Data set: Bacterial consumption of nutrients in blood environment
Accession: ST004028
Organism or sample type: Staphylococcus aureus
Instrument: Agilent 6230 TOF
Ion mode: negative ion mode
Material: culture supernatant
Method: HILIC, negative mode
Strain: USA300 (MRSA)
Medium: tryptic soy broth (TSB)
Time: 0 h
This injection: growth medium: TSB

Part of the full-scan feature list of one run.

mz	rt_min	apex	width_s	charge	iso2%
1021.613	0.24	8.7e3	12	-	-
142.974	0.47	6.6e3	26	-	-
400.945	0.57	1.1e4	12	-	-
173.833	0.60	1.0e4	30	-	-
217.038	0.64	6.7e3	7	-	-
377.070	0.74	4.2e4	4	-	-
385.165	0.74	6.4e3	4	-	-
226.016	0.75	5.7e4	5	-	-
201.021	0.75	4.8e4	5	-	-
293.047	0.75	4.4e4	4	-	-
231.031	0.75	4.2e4	4	-	-
210.935	0.75	4.1e4	4	-	-
309.043	0.75	3.6e4	5	-	-
291.068	0.75	2.1e4	6	-	-
114.933	0.75	1.9e4	7	-	-
215.035	0.75	1.9e4	4	-	-
277.018	0.75	1.9e4	4	-	-
337.039	0.75	8.6e3	6	-	-
1138.019	0.75	7.9e3	6	-	-
1124.003	0.75	7.4e3	4	-	-
723.533	0.75	6.9e3	4	-	-
158.924	0.77	4.8e4	5	-	-
184.957	0.77	4.6e4	7	-	-
252.947	0.77	4.4e4	5	-	-
518.089	0.77	4.2e4	6	1	15
1108.009	0.77	4.0e4	6	1	38
1158.987	0.77	3.4e4	10	1	16
172.990	0.77	3.0e4	5	-	-
402.939	0.77	2.9e4	7	-	-
383.057	0.77	1.7e4	5	-	-
503.037	0.77	1.6e4	6	-	-
336.948	0.77	1.5e4	3	-	-
192.962	0.77	1.5e4	6	-	-
298.041	0.77	1.4e4	3	-	-
212.001	0.77	1.4e4	6	-	-
231.992	0.77	1.1e4	7	-	-
449.069	0.77	1.1e4	6	-	-
363.035	0.77	1.1e4	6	-	-
300.916	0.77	1.0e4	5	-	-
160.919	0.77	9.2e3	5	-	-
474.061	0.77	8.9e3	8	-	-
284.007	0.77	8.3e3	7	-	-
252.879	0.77	8.0e3	4	-	-
463.082	0.77	7.8e3	5	-	-
426.857	0.77	7.5e3	4	-	-
268.943	0.79	4.9e4	7	-	-
79.957	0.79	2.7e4	10	-	-
249.968	0.79	1.5e4	8	-	-
550.113	0.79	1.3e4	6	-	-
392.006	0.79	1.3e4	8	-	-
349.874	0.79	1.3e4	5	-	-
387.926	0.79	1.2e4	5	-	-
341.029	0.79	1.2e4	6	-	-
211.930	0.79	1.1e4	9	-	-
270.972	0.79	1.1e4	7	-	-
423.854	0.79	1.0e4	9	-	-
184.910	0.79	1.0e4	4	-	-
425.853	0.79	9.7e3	11	-	-
1037.997	0.79	8.3e3	25	-	-
384.059	0.79	7.9e3	6	-	-
84.951	0.80	5.6e4	9	-	-
170.942	0.80	5.0e4	8	-	-
637.147	0.80	3.3e4	7	1	19
286.004	0.80	2.0e4	9	-	-
171.007	0.80	1.7e4	10	-	-
335.939	0.80	1.1e4	5	-	-
1003.955	0.80	7.8e3	11	-	-
458.067	0.80	7.3e3	7	-	-
362.000	0.80	6.8e3	4	-	-
172.939	0.80	6.6e3	6	-	-
63.992	0.82	5.4e4	13	-	-
107.993	0.82	4.4e4	13	-	-
110.960	0.82	4.2e4	9	-	-
62.987	0.82	4.2e4	12	-	-
153.018	0.82	3.0e4	9	-	-
424.084	0.82	2.5e4	11	-	-
270.750	0.82	2.3e4	5	-	-
200.953	0.82	2.1e4	9	-	-
268.751	0.82	1.8e4	5	-	-
243.976	0.82	1.6e4	10	-	-
214.969	0.82	1.5e4	10	-	-
290.068	0.82	9.1e3	9	-	-
326.963	0.82	8.5e3	12	-	-
125.982	0.82	8.3e3	8	-	-
421.933	0.82	7.4e3	6	-	-
409.976	0.82	7.2e3	14	-	-
61.438	0.82	6.8e3	12	-	-
797.249	0.82	6.4e3	7	-	-
241.758	0.84	4.1e4	11	-	-
289.947	0.84	3.6e4	8	1	-
243.757	0.84	3.3e4	9	-	-
141.917	0.84	2.7e4	11	-	-
143.911	0.84	2.3e4	9	-	-
239.759	0.84	2.2e4	10	-	-
303.679	0.84	1.8e4	10	-	-
333.972	0.84	1.6e4	5	-	-
301.682	0.84	1.5e4	10	-	-
300.014	0.84	1.5e4	8	-	-
387.021	0.84	1.4e4	9	-	-
329.013	0.84	1.3e4	12	-	-
301.887	0.84	1.3e4	8	-	-
245.757	0.84	1.1e4	7	-	-
445.733	0.84	1.0e4	5	-	-
469.800	0.84	1.0e4	6	-	-
218.788	0.84	1.0e4	13	-	-
305.678	0.84	9.1e3	9	-	-
285.706	0.84	9.1e3	6	-	-
539.112	0.84	8.8e3	12	-	-
284.987	0.84	8.2e3	15	-	-
467.803	0.84	8.1e3	6	-	-
665.142	0.84	7.0e3	9	-	-
254.802	0.84	6.8e3	8	-	-
287.704	0.84	6.7e3	6	-	-
442.045	0.84	6.4e3	13	-	-
161.912	0.85	1.8e4	9	-	-
255.993	0.85	1.6e4	5	-	-
182.025	0.85	9.0e3	9	-	-
1099.838	0.85	9.0e3	10	-	-
1101.840	0.85	8.2e3	9	-	-
373.030	0.85	7.7e3	7	-	-
314.997	0.85	7.6e3	15	-	-
235.988	0.85	6.7e3	11	-	-
220.766	0.87	5.0e4	11	-	-
259.964	0.87	4.3e4	8	-	-
229.963	0.87	2.9e4	9	-	-
226.760	0.87	2.2e4	11	-	-
525.131	0.87	1.9e4	14	-	-
263.067	0.87	1.8e4	18	-	-
344.011	0.87	1.4e4	14	1	-
356.999	0.87	1.2e4	5	-	-
410.068	0.87	1.0e4	11	-	-
430.056	0.87	8.6e3	9	-	-
371.027	0.87	7.9e3	10	-	-
445.894	0.87	7.0e3	9	-	-
191.000	0.87	6.8e3	5	-	-
287.985	0.89	3.2e4	15	-	-
279.017	0.89	2.9e4	17	1	-
360.005	0.89	9.8e3	13	-	-
252.999	0.89	8.8e3	9	-	-
393.995	0.89	7.7e3	10	-	-
333.025	0.89	6.9e3	7	-	-
299.000	0.89	6.4e3	9	-	-
332.011	0.90	2.8e4	16	-	-
398.033	0.90	2.0e4	18	-	-
313.003	0.90	1.3e4	15	-	-
240.996	0.90	8.7e3	6	-	-
1021.643	0.90	7.9e3	9	-	-
152.985	0.90	6.9e3	6	-	-
259.730	0.92	1.8e4	14	-	-
317.995	0.92	1.0e4	7	-	-
261.728	0.94	8.3e3	13	-	-
255.735	0.94	7.9e3	13	-	-
999.920	0.95	3.1e4	13	1	98
257.732	0.95	1.8e4	14	-	-
1053.892	0.95	7.0e3	10	-	-
423.325	1.00	3.9e4	4	1	-
264.945	1.00	1.3e4	15	-	-
254.879	1.00	7.1e3	6	-	-
207.810	1.02	5.2e4	6	-	-
211.799	1.02	4.2e4	4	-	-
224.019	1.02	4.1e4	9	-	-
213.784	1.02	3.8e4	8	-	-
96.968	1.02	3.7e4	5	-	-
154.979	1.02	3.1e4	5	-	-
388.154	1.02	3.1e4	4	-	-
155.009	1.02	2.8e4	11	-	-
215.780	1.02	2.6e4	9	-	-
71.013	1.02	2.3e4	5	-	-
225.008	1.02	1.7e4	9	-	-
212.019	1.02	1.7e4	11	-	-
112.039	1.02	1.5e4	6	-	-
295.048	1.02	1.3e4	5	-	-
98.966	1.02	1.2e4	5	-	-
495.302	1.02	1.1e4	6	-	-
285.132	1.02	1.0e4	5	-	-
400.041	1.02	9.6e3	5	-	-
473.280	1.02	9.3e3	4	-	-
210.807	1.02	8.8e3	6	-	-
217.778	1.02	8.3e3	8	-	-
208.933	1.02	8.1e3	5	-	-
378.019	1.02	7.4e3	5	-	-
167.835	1.04	4.9e4	7	-	-
210.075	1.04	4.8e4	5	-	-
171.831	1.04	4.0e4	6	-	-
232.029	1.04	3.5e4	13	-	-
92.927	1.04	3.1e4	13	-	-
355.185	1.04	2.5e4	4	-	-
94.924	1.04	2.1e4	12	-	-
257.131	1.04	2.1e4	4	-	-
175.838	1.04	2.1e4	8	-	-
201.801	1.04	2.0e4	10	-	-
197.010	1.04	1.8e4	6	-	-
191.003	1.04	1.8e4	4	-	-
264.006	1.04	1.5e4	6	-	-
400.132	1.04	1.4e4	4	-	-
260.018	1.04	1.2e4	4	-	-
571.496	1.04	1.2e4	7	-	-
160.840	1.04	9.2e3	8	-	-
170.847	1.04	9.1e3	8	-	-
205.033	1.04	8.9e3	6	-	-
